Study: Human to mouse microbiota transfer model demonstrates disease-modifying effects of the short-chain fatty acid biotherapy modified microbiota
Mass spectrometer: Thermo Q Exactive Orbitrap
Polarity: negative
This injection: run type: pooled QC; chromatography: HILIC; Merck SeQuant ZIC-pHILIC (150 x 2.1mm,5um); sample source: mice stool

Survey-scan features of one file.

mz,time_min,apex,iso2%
438.1036,10.77,1.6e6,-
114.0559,10.77,9.3e5,-
508.2178,10.77,8.6e5,-
219.1755,10.77,5.9e5,-
184.0977,10.77,5.8e5,-
94.0296,10.77,5.6e5,-
262.0033,10.77,5.2e5,-
339.0928,10.78,1.0e6,-
239.0230,10.78,8.7e5,-
144.0451,10.78,7.4e5,-
226.9804,10.78,7.0e5,-
125.8997,10.78,6.9e5,-
188.1006,10.78,6.5e5,-
165.0660,10.78,5.2e5,-
346.1617,10.78,5.2e5,-
164.0022,10.78,4.4e5,-
106.9806,10.78,3.4e5,-
434.0752,10.80,1.8e6,-
302.1689,10.80,1.5e6,-
362.0625,10.80,1.5e6,-
435.0800,10.80,1.4e6,-
169.0504,10.80,1.3e6,-
269.0782,10.80,7.2e5,-
298.1046,10.80,7.2e5,-
134.0609,10.80,6.9e5,-
328.1518,10.80,6.3e5,-
260.1138,10.80,6.3e5,-
214.0822,10.80,5.7e5,-
118.0294,10.80,5.3e5,-
147.0310,10.81,1.8e6,-
432.0595,10.81,1.6e6,-
111.0198,10.81,1.4e6,-
351.0556,10.81,1.3e6,-
398.0544,10.81,1.2e6,-
194.0570,10.81,1.1e6,-
246.0520,10.81,6.8e5,-
322.0928,10.81,6.6e5,-
252.0876,10.81,6.4e5,-
289.1408,10.81,6.4e5,-
220.0826,10.81,6.3e5,-
121.0292,10.81,5.7e5,-
232.0721,10.81,5.7e5,-
123.0558,10.81,4.9e5,-
244.0192,10.83,1.3e6,-
123.9020,10.83,1.1e6,-
496.1082,10.83,7.6e5,-
132.0451,10.83,7.4e5,-
192.9977,10.83,6.8e5,-
341.0874,10.83,5.9e5,-
191.0106,10.83,5.7e5,-
312.1082,10.83,5.7e5,-
283.2643,10.83,5.1e5,-
188.0352,10.84,2.5e6,-
93.0450,10.84,9.6e5,-
131.0348,10.84,9.5e5,-
153.0290,10.84,9.1e5,-
250.0389,10.84,8.1e5,-
293.1140,10.84,8.1e5,-
209.0538,10.84,7.0e5,-
125.0243,10.84,4.6e5,-
205.9683,10.84,4.5e5,-
92.0651,10.84,3.8e5,-
229.0285,10.86,2.0e6,-
187.0611,10.86,1.6e6,-
268.0201,10.86,9.0e5,-
248.0775,10.86,8.9e5,-
473.1425,10.86,7.2e5,-
196.0285,10.86,7.0e5,-
225.0770,10.86,6.2e5,-
226.9858,10.86,5.9e5,-
96.9596,10.86,4.8e5,-
289.0556,10.87,1.5e6,-
535.1540,10.87,9.1e5,-
428.1185,10.87,5.8e5,-
130.0509,10.87,4.3e5,-
264.0738,10.89,1.1e6,-
433.0882,10.89,9.1e5,-
318.0828,10.89,7.4e5,-
227.0541,10.89,6.9e5,-
276.0977,10.89,6.5e5,-
308.0805,10.89,5.7e5,-
184.0330,10.89,4.8e5,-
329.1015,10.89,4.6e5,-
128.0715,10.90,8.3e5,-
203.0666,10.90,5.6e5,-
263.0224,10.90,5.5e5,-
111.0450,10.90,4.4e5,-
255.1100,10.90,4.0e5,-
366.1355,10.90,3.0e5,-
113.0355,10.90,2.9e5,-
261.0614,10.92,7.6e5,-
115.0399,10.92,5.3e5,-
213.0879,10.92,4.9e5,-
96.9598,10.92,3.6e5,-
299.1367,10.93,2.2e6,-
272.1253,10.93,1.6e6,-
135.0662,10.93,1.1e6,-
194.0933,10.93,5.2e5,-
223.0826,10.93,4.9e5,-
322.0928,10.93,3.8e5,-
